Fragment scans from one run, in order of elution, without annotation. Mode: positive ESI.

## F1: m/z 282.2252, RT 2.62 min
135.1535 (21), 147.9721 (15), 148.9140 (19), 151.0523 (19), 156.1935 (14), 163.0694 (46), 168.9908 (24), 177.0683 (14), 180.0829 (13), 181.1645 (26), 191.0493 (28), 195.1801 (12), 227.0830 (17), 237.0308 (28), 245.1820 (29), 247.1812 (100), 248.2324 (19), 262.9966 (15), 263.1954 (21), 263.9403 (19), 265.1782 (91), 266.1835 (32)

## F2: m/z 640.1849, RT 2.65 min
196.0768 (91), 197.9593 (38), 214.0605 (56), 309.9982 (43), 385.8413 (37), 396.0709 (48), 447.7726 (33), 527.2437 (60), 531.7035 (36), 561.1156 (44), 564.0222 (38), 592.8138 (61), 593.9619 (35), 595.8214 (44), 596.1807 (49), 597.8351 (39), 613.3439 (100), 620.9932 (37), 621.2663 (38), 623.3786 (65), 625.0552 (43), 631.0852 (42)

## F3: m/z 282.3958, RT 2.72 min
111.1201 (8), 112.1199 (9), 135.0362 (21), 139.0837 (14), 149.0596 (20), 150.1136 (9), 153.1585 (12), 163.0378 (11), 163.9906 (8), 168.1458 (8), 169.9548 (13), 191.1428 (9), 201.1381 (10), 209.2407 (7), 219.2006 (10), 221.0249 (8), 235.9701 (10), 240.2097 (7), 247.2361 (63), 263.1496 (43), 264.0739 (9), 265.2062 (100)

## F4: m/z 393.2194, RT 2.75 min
149.0069 (18), 195.0427 (20), 199.1781 (15), 251.1365 (44), 259.1789 (31), 260.3084 (23), 267.1082 (32), 268.1279 (100), 269.1938 (51), 288.9464 (20), 322.2209 (21), 334.9666 (28), 335.2424 (58), 341.0177 (18), 350.9678 (21), 363.0161 (16), 370.7855 (17), 372.2407 (18), 374.2118 (31), 375.0298 (22), 376.1674 (52), 377.1845 (38)

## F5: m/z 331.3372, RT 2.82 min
156.0529 (3), 157.1467 (2), 169.0829 (15), 172.1469 (2), 195.9594 (3), 219.0089 (2), 243.9283 (3), 255.9686 (2), 268.2405 (3), 271.9762 (3), 295.1346 (5), 303.3656 (2), 309.8658 (4), 312.1265 (5), 313.1549 (100), 313.2967 (24), 314.1761 (24), 315.9600 (3), 326.0494 (3)

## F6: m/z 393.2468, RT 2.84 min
120.0218 (20), 149.0508 (40), 199.1465 (53), 211.0485 (19), 213.1063 (22), 230.1181 (25), 231.0575 (17), 251.0280 (39), 267.1170 (62), 268.1389 (100), 269.1469 (47), 278.9288 (17), 291.1613 (23), 335.1705 (28), 345.2405 (17), 365.3237 (17), 366.1165 (17), 374.1835 (18), 375.0803 (46), 376.2350 (87), 377.2273 (42), 378.2589 (39)

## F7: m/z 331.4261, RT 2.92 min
168.9878 (13), 170.0123 (4), 223.8969 (3), 225.0170 (4), 227.1003 (4), 230.1162 (3), 239.1389 (2), 259.0842 (2), 272.1159 (3), 272.8728 (2), 275.1162 (2), 284.1228 (3), 285.2415 (5), 286.1309 (2), 299.9908 (3), 303.1313 (2), 308.6940 (2), 312.1483 (7), 313.1865 (100), 314.1708 (20), 314.3219 (4)

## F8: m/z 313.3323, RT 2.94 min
119.1468 (38), 121.0217 (41), 142.9909 (28), 197.0845 (32), 211.1206 (66), 225.1779 (24), 227.1771 (54), 228.2136 (36), 242.8659 (24), 244.2406 (30), 249.0535 (25), 251.0842 (26), 254.0232 (55), 257.1780 (27), 267.1740 (34), 272.0512 (29), 284.0534 (61), 293.9380 (47), 295.0474 (99), 295.2589 (27), 296.0735 (41), 297.0834 (100)

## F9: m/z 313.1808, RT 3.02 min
109.1125 (55), 139.0218 (29), 169.0677 (58), 173.0808 (30), 179.1781 (26), 181.0901 (36), 182.9912 (52), 197.1377 (30), 221.1156 (37), 227.1035 (66), 232.1938 (38), 253.1245 (33), 257.1772 (45), 267.0672 (87), 267.2612 (43), 268.2118 (29), 275.0287 (44), 281.0842 (31), 283.8986 (28), 294.1179 (41), 295.0914 (100), 296.0040 (29)

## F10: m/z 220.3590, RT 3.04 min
121.0199 (11), 155.0535 (27), 176.8332 (8), 178.0531 (49), 191.1470 (38), 195.8340 (18), 200.0216 (25), 202.0794 (5), 203.0555 (100), 218.7751 (31)

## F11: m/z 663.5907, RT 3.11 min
309.9914 (8), 333.2343 (16), 334.0873 (11), 339.1156 (7), 426.1390 (15), 495.2431 (35), 496.2120 (21), 496.6789 (8), 536.6698 (10), 551.2581 (65), 551.5961 (12), 552.2283 (17), 552.3922 (7), 599.9707 (23), 602.2113 (8), 606.8674 (12), 607.2910 (100), 607.5017 (26), 608.3211 (26), 615.9431 (13), 616.8312 (17), 645.1485 (10)

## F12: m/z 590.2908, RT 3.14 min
192.0218 (28), 230.0533 (49), 256.0476 (26), 290.1134 (34), 334.0686 (100), 335.0403 (74), 336.1745 (42), 346.9910 (30), 401.0220 (30), 516.5256 (33), 527.8031 (26), 531.8385 (63), 542.7438 (36), 545.9761 (33), 549.6196 (29), 553.0644 (78), 570.9839 (58), 572.2255 (34), 573.0796 (58), 573.9003 (41), 574.0853 (38), 575.5809 (32)

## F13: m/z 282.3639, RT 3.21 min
111.1492 (27), 121.0657 (34), 135.0889 (24), 149.0136 (11), 152.9964 (21), 155.9593 (12), 163.1395 (15), 175.1154 (11), 177.0980 (22), 178.9988 (17), 184.2197 (13), 191.1138 (12), 239.1418 (21), 241.2412 (16), 245.0582 (10), 247.2215 (100), 248.2410 (35), 263.0747 (27), 263.2356 (11), 264.0846 (10), 264.9210 (12), 265.2216 (85)

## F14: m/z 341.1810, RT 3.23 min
109.0218 (23), 151.0840 (21), 157.0776 (33), 191.9914 (25), 238.1468 (43), 239.0302 (29), 247.0838 (36), 264.1171 (28), 265.1306 (32), 274.0217 (28), 282.1935 (21), 284.9141 (40), 294.0844 (22), 294.7106 (34), 296.8665 (30), 305.1712 (32), 309.3530 (37), 322.1822 (100), 322.8230 (58), 323.1198 (32), 325.1090 (21), 335.2410 (28)

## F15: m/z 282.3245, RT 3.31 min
109.1191 (11), 122.0780 (10), 123.0690 (8), 129.0472 (12), 135.1270 (11), 137.1609 (8), 149.1521 (7), 151.0214 (8), 163.1280 (16), 177.1457 (9), 183.1468 (7), 239.0348 (8), 240.0217 (6), 245.1654 (15), 247.2146 (100), 248.1913 (11), 261.9290 (7), 263.1914 (14), 264.8167 (13), 265.1863 (49), 266.2624 (6), 266.7725 (6)

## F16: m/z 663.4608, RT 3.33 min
329.0535 (9), 333.1014 (12), 412.2719 (10), 495.2456 (26), 496.2457 (17), 551.2292 (100), 552.1989 (27), 553.2080 (8), 572.6780 (8), 585.8032 (9), 599.5288 (8), 606.3978 (11), 607.2970 (46), 607.4377 (10), 608.1305 (16), 608.4409 (9), 612.3030 (6), 626.8593 (13), 643.7775 (7), 644.1046 (17), 645.9873 (7), 648.8928 (11)

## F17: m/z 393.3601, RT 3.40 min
134.0585 (19), 159.1229 (18), 197.0234 (19), 224.1043 (18), 224.9688 (25), 251.1528 (27), 267.0424 (31), 268.1572 (100), 269.1714 (28), 271.2716 (17), 295.2094 (16), 305.2667 (21), 320.1155 (16), 333.1821 (18), 335.1654 (31), 352.1053 (15), 353.0863 (15), 373.2600 (14), 374.1000 (31), 376.2362 (62), 377.0655 (40), 378.1780 (16)

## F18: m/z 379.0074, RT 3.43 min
145.1050 (48), 157.1297 (31), 159.0024 (23), 171.0260 (44), 183.0470 (30), 197.1545 (21), 199.1375 (20), 201.0103 (26), 232.0849 (37), 239.0964 (21), 247.1146 (23), 251.0178 (20), 253.1472 (69), 255.2094 (26), 293.1927 (52), 295.2079 (33), 303.7891 (26), 333.1028 (31), 334.1584 (100), 347.1248 (20), 348.2305 (21), 359.1414 (47)

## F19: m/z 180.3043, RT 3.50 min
152.1186 (100), 160.0202 (59), 160.9269 (4), 162.0208 (5)

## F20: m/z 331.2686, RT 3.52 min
169.0734 (14), 203.1467 (3), 206.0843 (2), 220.2718 (2), 226.0512 (3), 229.0629 (3), 257.0596 (2), 268.0626 (4), 269.0338 (4), 287.9974 (2), 295.1695 (3), 308.8587 (4), 311.0845 (5), 313.0655 (100), 313.2399 (17), 314.0231 (26), 314.2614 (13), 316.0841 (3)

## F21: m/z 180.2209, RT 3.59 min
111.9583 (3), 152.1049 (100), 159.8587 (2), 160.0247 (7), 161.9587 (8), 163.0833 (5)

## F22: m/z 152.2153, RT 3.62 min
131.8631 (42), 132.0923 (100), 134.9269 (56)

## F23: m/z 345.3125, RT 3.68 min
169.0358 (21), 170.0837 (3), 313.0602 (100), 314.0737 (16), 327.0723 (9)

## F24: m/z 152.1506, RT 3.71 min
131.8658 (88), 133.9594 (100), 134.8659 (100)

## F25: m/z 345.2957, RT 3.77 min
169.0555 (19), 313.0747 (100), 314.0747 (13), 327.0862 (6)

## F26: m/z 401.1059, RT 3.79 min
133.0298 (100), 145.0893 (37), 161.0530 (31), 177.0861 (25), 177.9948 (44), 189.0239 (37), 259.0848 (24), 295.1047 (32), 308.0221 (29), 310.2061 (53), 312.8058 (29), 313.0417 (24), 342.9352 (28), 347.9644 (32), 354.2377 (31), 359.7408 (22), 365.4144 (30), 381.9471 (49), 382.1838 (43), 382.8500 (47), 383.1482 (36), 383.9623 (23)

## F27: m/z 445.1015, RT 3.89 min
133.0677 (100), 145.0702 (14), 175.1927 (19), 177.0009 (23), 189.0757 (36), 195.1045 (11), 207.0521 (14), 215.1218 (54), 239.1359 (15), 251.0916 (27), 283.1113 (11), 295.0655 (37), 300.9959 (19), 315.0317 (15), 357.1300 (68), 385.1110 (16), 401.2459 (50), 415.1121 (11), 425.1942 (24), 426.1247 (33), 427.2029 (36), 428.0876 (53)

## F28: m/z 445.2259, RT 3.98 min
133.0463 (53), 145.0317 (19), 177.0351 (88), 189.0787 (37), 195.1179 (24), 206.9982 (32), 215.0602 (29), 216.0189 (19), 221.0491 (16), 239.0710 (38), 239.2374 (18), 251.0784 (41), 295.1148 (35), 339.1461 (16), 357.1522 (40), 401.1635 (100), 403.7105 (16), 426.2026 (72), 427.2348 (48), 428.0560 (68), 428.3106 (41), 429.0789 (32)

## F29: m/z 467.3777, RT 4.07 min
270.1158 (21), 298.1779 (23), 335.0306 (27), 341.3289 (24), 342.9924 (33), 393.1712 (21), 401.3967 (27), 402.1305 (29), 407.1444 (32), 408.0445 (29), 420.2350 (28), 422.0393 (45), 424.4281 (27), 437.0173 (22), 441.4003 (52), 448.0742 (100), 449.1768 (54), 450.0959 (61), 451.1312 (39), 455.1540 (58), 457.4057 (25), 465.1446 (34)

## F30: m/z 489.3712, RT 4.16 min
145.0804 (26), 177.0845 (100), 189.0332 (33), 195.0364 (18), 215.1420 (34), 221.0503 (32), 239.0470 (37), 251.0076 (20), 258.9523 (15), 283.1320 (29), 295.0949 (63), 339.1149 (41), 357.0951 (15), 383.1950 (14), 401.1848 (75), 427.0799 (18), 430.0349 (21), 445.1732 (38), 454.1504 (23), 470.1052 (24), 471.0797 (36), 472.1905 (36)

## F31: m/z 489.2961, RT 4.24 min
145.0906 (60), 177.0600 (89), 220.9298 (40), 239.0879 (53), 295.1465 (57), 327.2040 (44), 329.1449 (45), 372.0534 (35), 378.8986 (35), 401.2275 (50), 420.3282 (40), 426.0389 (53), 427.2933 (41), 443.1021 (42), 444.0572 (67), 446.7104 (35), 451.8090 (35), 469.8809 (49), 470.0963 (36), 471.1386 (49), 471.5367 (33), 472.0924 (100)

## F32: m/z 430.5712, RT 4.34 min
171.1925 (29), 181.1584 (21), 193.1658 (18), 207.0671 (23), 210.0219 (19), 233.1281 (22), 234.0464 (69), 234.2151 (18), 236.1467 (20), 249.1527 (22), 267.1720 (42), 295.0533 (28), 310.0424 (25), 323.0217 (20), 370.0009 (22), 383.7747 (23), 384.2327 (25), 398.1555 (72), 398.3185 (25), 399.1750 (17), 407.2730 (17), 412.2660 (100)

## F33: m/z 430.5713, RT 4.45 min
188.0526 (6), 193.1080 (7), 267.1352 (8), 287.0693 (6), 310.1982 (10), 317.9293 (10), 334.0879 (7), 369.9358 (18), 371.8791 (7), 385.0766 (7), 386.1716 (6), 395.1290 (5), 398.1479 (16), 400.0658 (11), 410.0291 (5), 411.2133 (5), 412.2783 (100), 413.0411 (6), 413.2794 (31), 414.0602 (12), 414.2846 (16), 422.4653 (7)

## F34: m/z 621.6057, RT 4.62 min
189.0779 (45), 221.0069 (32), 259.0972 (58), 336.0712 (37), 339.1664 (65), 426.9785 (31), 445.1344 (38), 499.0691 (36), 515.2650 (67), 527.7406 (31), 533.1779 (42), 538.3992 (36), 564.9905 (37), 573.7855 (100), 576.9550 (39), 577.2170 (70), 587.1119 (51), 588.0314 (31), 601.4828 (41), 601.9906 (54), 603.3191 (69), 604.0894 (66)

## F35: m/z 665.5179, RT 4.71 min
215.0222 (82), 220.9524 (40), 259.1720 (59), 283.1414 (71), 337.9167 (41), 383.1180 (57), 412.1658 (43), 533.2622 (39), 551.3112 (51), 552.2234 (50), 583.4283 (45), 593.3668 (48), 607.2539 (74), 608.2043 (100), 608.3837 (60), 619.8080 (43), 621.2152 (51), 646.1458 (96), 647.1708 (87), 647.5055 (70), 648.0483 (64), 649.2325 (41)

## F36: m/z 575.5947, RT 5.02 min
245.8656 (7), 331.9030 (8), 332.8957 (15), 333.8886 (9), 335.0290 (17), 361.8345 (11), 384.0788 (12), 386.3418 (9), 396.3391 (11), 412.1775 (11), 414.2640 (19), 445.0357 (11), 447.1784 (12), 530.6157 (7), 538.0407 (9), 541.5557 (8), 542.1086 (8), 556.1017 (17), 557.6274 (8), 558.2836 (100), 559.0720 (15), 559.3085 (26)

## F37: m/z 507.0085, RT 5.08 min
264.9720 (36), 292.0516 (9), 299.1475 (9), 310.1802 (8), 325.7925 (23), 406.0255 (9), 445.1655 (9), 459.1579 (7), 460.8038 (10), 462.1684 (12), 470.1161 (10), 475.0010 (12), 475.2227 (7), 476.1234 (8), 477.0866 (13), 487.1094 (27), 487.8281 (11), 488.0927 (34), 489.1470 (100), 489.3244 (20), 490.1819 (63), 491.0303 (12)

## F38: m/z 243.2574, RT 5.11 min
121.1458 (21), 129.0635 (20), 134.8969 (81), 148.0531 (20), 157.0527 (39), 166.9903 (16), 168.0955 (67), 169.1468 (17), 187.1414 (33), 193.0751 (100), 197.0531 (71), 200.0652 (37), 205.0533 (19), 208.9786 (68), 210.0844 (15), 213.9904 (26), 215.1105 (36), 216.2089 (14), 222.9955 (46), 224.0884 (41), 225.0538 (27), 226.7762 (35)

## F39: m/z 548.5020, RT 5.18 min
258.0110 (10), 318.1479 (7), 406.1029 (8), 459.1102 (8), 471.0492 (10), 483.1853 (7), 485.0940 (9), 486.0582 (11), 487.0248 (8), 488.0452 (7), 489.0721 (17), 502.9781 (7), 505.1028 (8), 517.1360 (13), 518.1238 (7), 529.1577 (31), 530.1934 (18), 531.2281 (16), 532.0208 (10), 532.2198 (12), 533.2039 (100), 538.3234 (10)

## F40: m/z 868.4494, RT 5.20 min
396.3831 (2), 397.2692 (3), 412.2861 (5), 414.3762 (2), 704.4706 (4), 705.3893 (4), 720.3452 (21), 721.3974 (8), 722.4245 (18), 723.3687 (12), 724.4824 (4), 731.9654 (2), 829.8414 (3), 848.0854 (3), 848.2755 (3), 849.1686 (5), 850.4492 (100), 851.4694 (46), 852.4234 (28), 852.6050 (5), 866.4277 (48), 866.6207 (6)

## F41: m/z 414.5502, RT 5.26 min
141.0399 (10), 145.1248 (16), 151.1133 (9), 165.1778 (9), 224.0844 (10), 225.1781 (8), 253.1543 (10), 284.9835 (15), 339.1480 (10), 343.2452 (39), 347.1782 (9), 370.9711 (17), 385.1606 (19), 394.9289 (12), 395.1292 (15), 396.3010 (100), 396.7222 (9), 397.1774 (21), 397.3828 (12), 398.2614 (40), 399.2946 (21), 400.2384 (12)

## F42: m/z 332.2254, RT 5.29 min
207.0451 (16), 214.1343 (19), 219.0680 (18), 229.0373 (100), 237.2092 (17), 243.0725 (16), 253.9868 (25), 266.9219 (21), 269.1046 (17), 271.0191 (33), 287.1682 (33), 295.2198 (19), 304.8659 (19), 308.6756 (18), 312.2341 (17), 313.0569 (65), 313.2775 (56), 314.0573 (37), 314.1990 (24), 314.9367 (56), 321.6782 (27), 330.0225 (19)

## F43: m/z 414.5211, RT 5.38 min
163.0829 (46), 169.9156 (29), 223.0073 (38), 271.1091 (30), 315.0980 (34), 353.9051 (30), 354.1707 (35), 355.1719 (41), 356.2069 (23), 368.3092 (26), 382.0454 (45), 387.1513 (70), 388.1515 (23), 395.0888 (93), 395.2904 (62), 395.9330 (73), 396.1826 (84), 396.3873 (72), 397.1410 (100), 397.4229 (39), 398.2378 (56), 399.1825 (24)

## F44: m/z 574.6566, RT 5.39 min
167.0533 (3), 189.0530 (3), 240.0848 (3), 380.2441 (5), 381.2126 (6), 394.2490 (12), 396.3409 (8), 412.2913 (100), 413.2721 (26), 414.2729 (24), 415.3245 (3), 430.0557 (3), 460.1107 (3), 470.1010 (5), 496.7719 (3), 542.1057 (2), 544.3982 (3), 555.0709 (5), 555.9062 (3), 556.2194 (5), 558.2749 (26), 564.2800 (10)

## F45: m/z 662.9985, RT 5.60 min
341.0093 (96), 342.0325 (34), 343.0358 (100), 344.0446 (17), 607.2753 (2), 608.0176 (3), 626.0089 (4), 627.0436 (5), 643.1366 (2), 643.9919 (5)

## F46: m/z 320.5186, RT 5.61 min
261.0067 (19), 262.0247 (2), 262.9934 (4), 272.0738 (6), 273.0047 (7), 276.9952 (2), 291.1040 (3), 301.0224 (100), 302.0344 (20), 303.0144 (3), 303.9753 (13)

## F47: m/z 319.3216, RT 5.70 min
249.0457 (4), 262.9991 (10), 272.0089 (12), 273.0093 (8), 274.0613 (3), 277.0151 (6), 291.0092 (3), 299.9960 (3), 301.0217 (100), 302.0107 (19), 303.9767 (13)

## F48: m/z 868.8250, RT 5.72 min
378.3265 (6), 380.3384 (7), 396.3060 (8), 397.2918 (6), 398.3203 (5), 414.3216 (27), 415.2704 (5), 416.3416 (19), 560.3644 (9), 704.4933 (4), 705.4435 (8), 706.4220 (17), 707.4062 (8), 720.4485 (9), 721.4006 (6), 722.3889 (91), 723.4240 (43), 724.4149 (100), 850.4869 (23), 851.5066 (10), 852.5099 (5), 866.4424 (80)

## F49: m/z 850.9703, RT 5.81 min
364.2491 (17), 365.3272 (7), 378.2592 (7), 379.3379 (8), 380.3138 (11), 381.3344 (4), 396.3120 (28), 397.2649 (5), 398.2967 (4), 558.3608 (3), 559.3500 (2), 704.3831 (100), 705.3403 (45), 706.3647 (26), 707.3745 (3), 848.3896 (5)

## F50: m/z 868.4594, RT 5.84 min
380.1823 (2), 380.3840 (3), 396.3493 (6), 398.3425 (59), 399.3615 (13), 400.3915 (2), 560.3526 (8), 561.2784 (3), 704.4998 (7), 705.4435 (5), 706.4482 (100), 707.3958 (39), 708.3719 (5), 720.3476 (6), 721.3960 (4), 722.4140 (94), 723.3953 (45), 724.3926 (9), 850.4589 (4), 866.4620 (31), 866.6253 (2), 868.4579 (19)

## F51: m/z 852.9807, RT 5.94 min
380.3745 (2), 398.3326 (24), 399.4269 (6), 560.3100 (4), 706.3779 (100), 707.3933 (38), 708.3845 (10)

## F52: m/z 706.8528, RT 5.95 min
366.2854 (4), 380.2696 (2), 398.3086 (35), 399.3221 (9), 400.3117 (3), 560.3396 (100), 561.3442 (44), 562.3126 (11)

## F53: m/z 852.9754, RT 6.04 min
366.3477 (3), 380.3197 (3), 381.3371 (2), 398.3293 (26), 399.3257 (7), 560.3851 (3), 706.4208 (100), 706.6565 (9), 707.3713 (51), 708.3779 (13), 850.4926 (2)

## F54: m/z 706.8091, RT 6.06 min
380.3035 (9), 381.3191 (3), 398.3382 (43), 399.3007 (12), 560.3562 (100), 561.3132 (36), 562.3434 (6), 704.4072 (6)

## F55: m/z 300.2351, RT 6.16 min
239.9663 (8), 241.0308 (23), 242.0781 (11), 243.0516 (3), 253.0178 (4), 255.9935 (11), 257.0182 (6), 257.9957 (3), 271.0253 (100), 272.0339 (37), 285.0317 (2)

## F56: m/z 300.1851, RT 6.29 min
211.9764 (3), 240.0116 (5), 241.0503 (23), 242.0022 (10), 242.9953 (2), 253.0094 (4), 255.9859 (5), 257.0492 (5), 257.9311 (3), 269.0262 (4), 271.0273 (100), 272.0198 (44), 281.1204 (3), 282.0334 (3), 283.0409 (9), 285.0711 (4)

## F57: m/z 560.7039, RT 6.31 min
285.0645 (4), 366.3866 (2), 376.9783 (3), 380.2926 (12), 381.3849 (5), 382.2265 (3), 398.3116 (100), 399.3267 (23), 400.3698 (5), 416.2371 (3), 441.2087 (32), 442.1931 (11), 446.0985 (3), 500.1430 (3), 501.1213 (2), 516.1815 (3), 526.0930 (3), 541.1648 (7), 542.1505 (12), 543.3441 (9), 544.1146 (7), 544.2955 (4)

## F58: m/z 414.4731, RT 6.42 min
145.0799 (6), 147.0639 (5), 236.9678 (7), 237.1485 (6), 253.1427 (11), 269.1750 (7), 285.9690 (5), 349.1580 (12), 368.1773 (13), 369.0871 (14), 370.1101 (9), 371.1764 (5), 377.2163 (7), 382.2342 (6), 385.1487 (8), 394.3077 (7), 395.1995 (29), 396.2440 (100), 397.1915 (47), 398.1698 (15), 398.4448 (8), 412.2594 (71)

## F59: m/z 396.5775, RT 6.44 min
142.1733 (23), 157.0708 (58), 159.0410 (18), 162.1590 (27), 253.2398 (52), 267.0113 (17), 325.2320 (97), 326.2543 (34), 337.1627 (18), 354.0245 (21), 354.2715 (29), 355.1622 (19), 367.2714 (20), 368.0698 (29), 377.1572 (100), 377.9898 (25), 378.2383 (60), 378.9283 (35), 379.1933 (41), 380.2624 (76), 380.9092 (23), 381.3284 (30)

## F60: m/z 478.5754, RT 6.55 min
380.3146 (100), 381.3052 (31), 382.3043 (7), 398.3066 (53), 399.2899 (12), 400.3412 (5), 459.2342 (2)

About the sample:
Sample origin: Fungi
Instrument: amaZon X
Preparation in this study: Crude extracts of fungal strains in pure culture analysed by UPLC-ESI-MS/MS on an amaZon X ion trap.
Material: crude extract of pure fungal culture
Method: UPLC-ESI-MS/MS, amaZon X
Setting: root endosphere isolate
Title: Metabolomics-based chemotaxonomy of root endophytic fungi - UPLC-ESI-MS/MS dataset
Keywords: Endophytes, Fungi
Repository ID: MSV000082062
